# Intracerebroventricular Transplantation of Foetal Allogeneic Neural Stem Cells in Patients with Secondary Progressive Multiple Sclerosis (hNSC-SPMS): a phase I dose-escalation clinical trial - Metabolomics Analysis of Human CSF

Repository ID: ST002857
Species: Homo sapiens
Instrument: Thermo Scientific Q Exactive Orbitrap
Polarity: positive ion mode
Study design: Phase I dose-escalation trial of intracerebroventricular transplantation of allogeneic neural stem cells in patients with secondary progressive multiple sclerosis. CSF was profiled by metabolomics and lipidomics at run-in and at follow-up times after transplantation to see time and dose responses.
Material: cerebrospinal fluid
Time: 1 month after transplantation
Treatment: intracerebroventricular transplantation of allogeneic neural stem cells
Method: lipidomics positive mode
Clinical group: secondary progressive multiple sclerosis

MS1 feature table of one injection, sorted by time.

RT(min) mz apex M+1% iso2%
3.23 239.1260 3.3e4 - -
3.23 260.1535 3.2e4 - -
3.23 321.0801 2.6e4 - -
3.23 240.9866 2.4e4 - -
3.23 241.1228 2.2e4 - -
3.23 279.1118 1.9e4 - -
3.23 187.1443 1.9e4 - -
3.23 228.0828 1.8e4 - -
3.25 203.0879 1.5e5 - -
3.25 218.0701 1.1e5 - -
3.25 550.6288 9.6e4 41 -
3.25 237.1010 7.1e4 - -
3.25 235.1219 4.9e4 - -
3.25 813.6841 4.5e4 - -
3.25 184.0569 4.3e4 - -
3.25 264.1474 2.9e4 - -
3.25 205.0671 2.9e4 - -
3.25 211.1441 1.9e4 - -
3.25 408.1177 1.9e4 - -
3.27 551.5035 1.1e5 38 -
3.27 586.5407 7.2e4 - -
3.27 263.1453 7.1e4 - -
3.27 217.1113 2.3e4 - -
3.27 279.1231 1.9e4 - -
3.27 285.2425 1.7e4 - -
3.29 263.0916 2.6e4 - -
3.29 266.1450 2.3e4 - -
3.29 258.1381 1.8e4 - -
3.29 159.0078 1.5e4 - -
3.32 540.5355 9.0e4 - -
3.32 183.0616 5.9e4 - -
3.32 199.0392 3.2e4 - -
3.32 176.0232 2.6e4 - -
3.32 263.1522 2.3e4 - -
3.32 217.0750 1.6e4 - -
3.32 496.3403 1.5e4 - -
3.32 170.1733 1.4e4 - -
3.34 205.0858 3.6e4 - -
3.34 243.1190 2.9e4 - -
3.34 197.0791 1.7e4 - -
